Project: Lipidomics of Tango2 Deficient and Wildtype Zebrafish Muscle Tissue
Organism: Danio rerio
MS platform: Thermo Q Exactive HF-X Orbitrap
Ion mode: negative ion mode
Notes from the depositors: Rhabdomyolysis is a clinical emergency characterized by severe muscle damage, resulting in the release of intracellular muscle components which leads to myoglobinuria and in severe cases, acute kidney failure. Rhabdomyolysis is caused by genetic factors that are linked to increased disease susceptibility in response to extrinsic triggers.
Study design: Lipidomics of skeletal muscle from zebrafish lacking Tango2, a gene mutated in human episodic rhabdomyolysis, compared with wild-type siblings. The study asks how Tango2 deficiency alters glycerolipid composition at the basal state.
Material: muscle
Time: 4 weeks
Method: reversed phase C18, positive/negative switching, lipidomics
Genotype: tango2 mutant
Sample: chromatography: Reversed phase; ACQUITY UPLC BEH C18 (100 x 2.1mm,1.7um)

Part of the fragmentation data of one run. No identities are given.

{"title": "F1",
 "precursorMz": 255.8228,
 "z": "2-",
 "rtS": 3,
 "peakList": [[219.8455,999]]}

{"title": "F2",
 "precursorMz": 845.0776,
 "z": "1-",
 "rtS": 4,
 "peakList": [[62.9977,85],[93.0163,80],[147.8969,86],[165.1932,81],[176.9905,89],[215.7838,999],[518.7941,102],[559.0043,98],[649.8002,110],[654.8395,95],[845.0824,187]]}

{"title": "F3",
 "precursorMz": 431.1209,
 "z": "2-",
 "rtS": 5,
 "peakList": [[57.0085,41],[60.5634,62],[90.6004,35],[143.0502,53],[171.0565,57],[173.0581,427],[187.0977,44],[199.0375,696],[218.9985,69],[219.0230,109],[231.0749,999],[390.9964,120],[411.0061,145],[431.1229,136]]}

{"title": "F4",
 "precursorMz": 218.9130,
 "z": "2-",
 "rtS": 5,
 "peakList": [[60.7336,170],[61.9874,203],[127.8695,358],[128.8698,267],[129.8666,587],[158.8927,177],[160.8412,461],[161.8562,273],[170.9870,172],[172.8833,249],[174.9895,999],[175.0364,178],[178.9924,141],[184.8758,254],[198.9814,300],[199.0003,246],[201.8346,632],[201.8801,238],[202.8868,197],[215.9388,272],[215.9648,932]]}

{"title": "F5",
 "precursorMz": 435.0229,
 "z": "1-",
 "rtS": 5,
 "peakList": [[127.9395,6],[215.9360,33],[215.9623,24],[290.3378,5],[327.0065,29],[347.0125,22],[415.0141,24],[435.0232,999]]}

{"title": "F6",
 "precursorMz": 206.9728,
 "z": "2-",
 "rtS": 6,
 "peakList": [[75.0021,54],[99.9250,24],[118.9923,509],[125.8725,300],[126.8728,29],[127.8695,555],[157.8625,72],[159.8596,142],[162.8384,211],[162.9824,999],[163.8464,257],[164.8950,28],[174.8605,79],[178.9929,22],[206.9719,254],[219.3884,23]]}

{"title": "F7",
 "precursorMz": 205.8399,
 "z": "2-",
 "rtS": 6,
 "peakList": [[123.8768,21],[125.8725,999],[157.8625,259],[160.8416,275],[161.8495,271],[162.9826,35],[174.8609,20],[205.8399,32]]}

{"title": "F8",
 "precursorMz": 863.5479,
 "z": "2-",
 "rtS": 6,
 "peakList": [[60.9151,720],[60.9185,655],[90.5499,379],[117.9058,316],[122.4330,323],[173.5013,316],[178.9835,372],[194.1644,379],[213.0147,999],[247.7613,496],[258.2686,317],[268.6333,405],[435.0216,482],[495.9167,390],[644.5586,338]]}

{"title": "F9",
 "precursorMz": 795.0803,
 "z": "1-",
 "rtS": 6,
 "peakList": [[60.9227,775],[106.9723,263],[109.0697,269],[343.3038,320],[709.4963,999]]}

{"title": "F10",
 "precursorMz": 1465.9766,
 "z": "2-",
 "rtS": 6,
 "peakList": [[672.7451,481],[709.5812,999],[709.7291,555],[764.5833,426]]}

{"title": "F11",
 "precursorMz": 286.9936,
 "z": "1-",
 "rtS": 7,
 "peakList": [[59.0240,30],[60.9020,63],[67.0126,27],[68.9617,23],[78.8993,24],[143.9908,24],[215.1114,400],[236.9964,50],[266.9843,112],[286.9926,999]]}

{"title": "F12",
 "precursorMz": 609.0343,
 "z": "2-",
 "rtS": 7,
 "peakList": [[96.2773,45],[115.2734,44],[123.9644,43],[137.8759,39],[219.3217,198],[609.0336,999]]}

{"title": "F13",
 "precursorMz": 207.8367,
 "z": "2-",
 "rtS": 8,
 "peakList": [[125.8725,532],[127.8695,999],[157.8626,122],[159.8596,244],[162.8386,426],[163.8465,386],[163.9859,28],[207.8400,45],[219.1022,28]]}

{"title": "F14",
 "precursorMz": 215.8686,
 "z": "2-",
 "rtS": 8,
 "peakList": [[125.8725,999],[126.8805,78],[157.8626,303],[170.8705,47],[219.0545,22]]}

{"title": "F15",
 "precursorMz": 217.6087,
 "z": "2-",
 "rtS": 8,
 "peakList": [[125.8723,22],[126.8727,23],[127.8695,999],[128.8774,71],[145.0270,45],[159.8596,261],[172.8670,41],[172.9924,66],[181.8974,56]]}

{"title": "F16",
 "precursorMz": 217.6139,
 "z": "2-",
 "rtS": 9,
 "peakList": [[125.8720,27],[127.8695,999],[128.8771,70],[145.0269,41],[159.8597,292],[172.8674,34],[172.9925,76],[181.8968,74]]}

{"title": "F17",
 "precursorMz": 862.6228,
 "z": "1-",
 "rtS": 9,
 "peakList": [[60.9205,410],[60.9238,734],[189.0253,303],[213.0145,677],[400.9630,295],[557.1700,344],[710.1868,999],[710.3144,437],[731.1624,341]]}

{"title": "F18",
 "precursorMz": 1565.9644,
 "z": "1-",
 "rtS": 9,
 "peakList": [[217.0255,999],[217.0519,460],[221.0557,201],[299.1589,196],[318.0871,182],[363.9842,192],[606.8255,231],[722.4120,183]]}

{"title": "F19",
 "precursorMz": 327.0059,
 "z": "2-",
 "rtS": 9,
 "peakList": [[55.7789,18],[59.3900,18],[60.6441,27],[60.6471,29],[76.7685,16],[91.4238,20],[108.6366,24],[148.8163,17],[149.6348,17],[175.9894,23],[184.3582,16],[185.0805,17],[216.9847,17],[217.0257,158],[247.5231,22],[266.9882,23],[282.6066,18],[286.9916,86],[294.8742,19],[301.7019,21],[306.9999,254],[308.7803,20],[327.0055,999],[345.0122,20]]}

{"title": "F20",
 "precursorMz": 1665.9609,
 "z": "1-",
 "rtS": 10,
 "peakList": [[174.2615,300],[219.1244,999],[349.8033,318],[768.5005,338],[1021.9841,319],[1059.4431,372],[1102.3551,347],[1233.7546,365],[1607.7512,326]]}

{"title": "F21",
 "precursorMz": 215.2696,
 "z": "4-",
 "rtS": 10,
 "peakList": [[125.8725,999],[126.8804,30],[157.8626,266],[170.8707,34],[182.8594,44],[194.9882,27],[219.1145,26]]}

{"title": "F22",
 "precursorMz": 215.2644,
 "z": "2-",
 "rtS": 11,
 "peakList": [[122.8934,27],[125.8725,999],[126.8803,83],[157.8625,265],[170.8703,42],[182.8585,29],[194.9860,25],[219.1099,24]]}

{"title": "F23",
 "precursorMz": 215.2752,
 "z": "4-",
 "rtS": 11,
 "peakList": [[122.8935,21],[125.8725,999],[126.8805,27],[157.8626,274],[170.8707,35],[186.8977,20],[194.9880,21]]}

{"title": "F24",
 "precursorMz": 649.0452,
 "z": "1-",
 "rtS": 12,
 "peakList": [[63.9856,13],[64.9298,13],[124.0031,13],[213.0142,29],[218.9338,62],[347.0120,18],[367.0189,17],[387.0248,25],[424.7385,14],[435.0229,200],[436.0285,17],[468.2520,16],[537.5978,16],[580.0497,19],[629.0406,30],[649.0465,999]]}

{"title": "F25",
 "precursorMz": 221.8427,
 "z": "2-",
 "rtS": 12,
 "peakList": [[162.8385,37],[176.8369,17],[184.8760,7],[186.8742,10],[202.8869,7],[203.8316,26],[203.8761,7],[204.8834,12],[215.1773,6],[215.2028,22],[219.8449,7],[221.8425,999],[239.8530,6]]}

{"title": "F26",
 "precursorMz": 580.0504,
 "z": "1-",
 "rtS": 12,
 "peakList": [[60.9157,13],[60.9190,16],[106.9202,8],[275.3103,8],[367.0353,82],[432.0201,9],[491.0463,16],[559.0331,14],[560.0414,16],[580.0504,999]]}

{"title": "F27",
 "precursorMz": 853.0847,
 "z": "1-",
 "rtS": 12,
 "peakList": [[60.9134,435],[291.1534,138],[371.0061,169],[702.6439,296],[853.0933,999]]}

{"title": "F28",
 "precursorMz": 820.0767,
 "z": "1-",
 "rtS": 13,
 "peakList": [[58.0655,136],[60.9174,332],[74.0862,114],[169.0246,151],[207.2344,130],[250.1019,123],[301.7031,297],[303.2068,117],[316.9154,143],[493.1350,133],[701.2654,201],[820.0723,999]]}

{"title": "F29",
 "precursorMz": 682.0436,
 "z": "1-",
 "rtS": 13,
 "peakList": [[143.0105,222],[213.0145,386],[239.0114,69],[408.2534,41],[453.0336,999],[460.0476,40],[471.8217,43],[650.0468,102],[682.0412,512]]}

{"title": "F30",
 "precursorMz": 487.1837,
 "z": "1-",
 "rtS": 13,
 "peakList": [[65.0614,38],[73.0398,773],[85.0400,81],[162.8383,54],[172.8176,42],[173.0582,104],[259.1067,999],[420.1452,44],[449.5364,44],[487.1839,558]]}

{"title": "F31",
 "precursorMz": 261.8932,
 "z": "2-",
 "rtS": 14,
 "peakList": [[60.5971,31],[160.8419,128],[201.1265,29],[202.8868,85],[210.8927,85],[218.0424,195],[219.8454,999],[220.8529,88],[223.8393,460],[224.9079,87],[225.8369,63],[228.9034,220],[242.9190,230],[243.8100,32],[246.8693,437],[252.5913,30],[261.8928,566],[279.8574,89]]}

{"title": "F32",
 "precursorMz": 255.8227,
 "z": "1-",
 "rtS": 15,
 "peakList": [[215.0746,23],[219.8456,999]]}

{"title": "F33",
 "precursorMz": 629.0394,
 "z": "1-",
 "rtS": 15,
 "peakList": [[69.9581,15],[205.1075,17],[219.0304,74],[234.0761,16],[344.7709,19],[463.6852,18],[609.0425,19],[629.0398,999]]}

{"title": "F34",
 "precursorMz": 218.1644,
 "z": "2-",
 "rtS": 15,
 "peakList": [[127.8695,999],[128.8781,72],[159.8597,273],[172.8674,38],[174.9898,26],[181.8971,43]]}

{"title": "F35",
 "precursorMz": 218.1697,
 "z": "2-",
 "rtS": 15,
 "peakList": [[127.8695,999],[128.8779,73],[159.8596,277],[172.8674,37],[174.9897,28],[181.8972,50]]}

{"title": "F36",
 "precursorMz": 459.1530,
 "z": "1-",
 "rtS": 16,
 "peakList": [[160.8412,32],[215.9948,212],[245.0910,999],[459.1519,269]]}

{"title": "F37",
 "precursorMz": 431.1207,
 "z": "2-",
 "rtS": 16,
 "peakList": [[58.0576,36],[60.9160,67],[60.9192,62],[61.3680,32],[69.3749,29],[105.4404,35],[143.0502,49],[160.8414,49],[162.8394,56],[171.0558,61],[173.0581,350],[187.0980,33],[198.0606,33],[199.0376,670],[231.0119,77],[231.0754,999],[301.7075,100],[390.9905,70],[411.0056,150]]}

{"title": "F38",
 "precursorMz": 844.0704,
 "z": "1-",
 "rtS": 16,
 "peakList": [[107.0365,122],[164.0796,130],[215.9475,999],[215.9740,474],[309.8270,119]]}

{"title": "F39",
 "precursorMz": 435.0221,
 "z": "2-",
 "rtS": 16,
 "peakList": [[52.0273,5],[58.4918,6],[60.5633,7],[133.4311,6],[186.7746,7],[195.1759,6],[219.0204,28],[241.7188,6],[287.1175,6],[327.0052,27],[347.0113,21],[367.0188,7],[395.0087,9],[409.2646,7],[415.0158,23],[435.0234,999]]}

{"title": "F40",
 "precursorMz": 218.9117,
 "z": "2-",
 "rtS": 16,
 "peakList": [[50.5609,116],[60.5628,169],[61.9873,210],[127.8697,499],[128.8698,454],[129.8667,999],[130.8882,115],[132.9901,134],[159.8588,129],[160.8424,571],[160.8564,141],[161.8562,281],[170.9871,280],[174.9901,938],[175.0374,309],[178.9928,134],[184.8762,132],[198.9818,274],[198.9994,250],[201.8347,506],[202.8877,209]]}
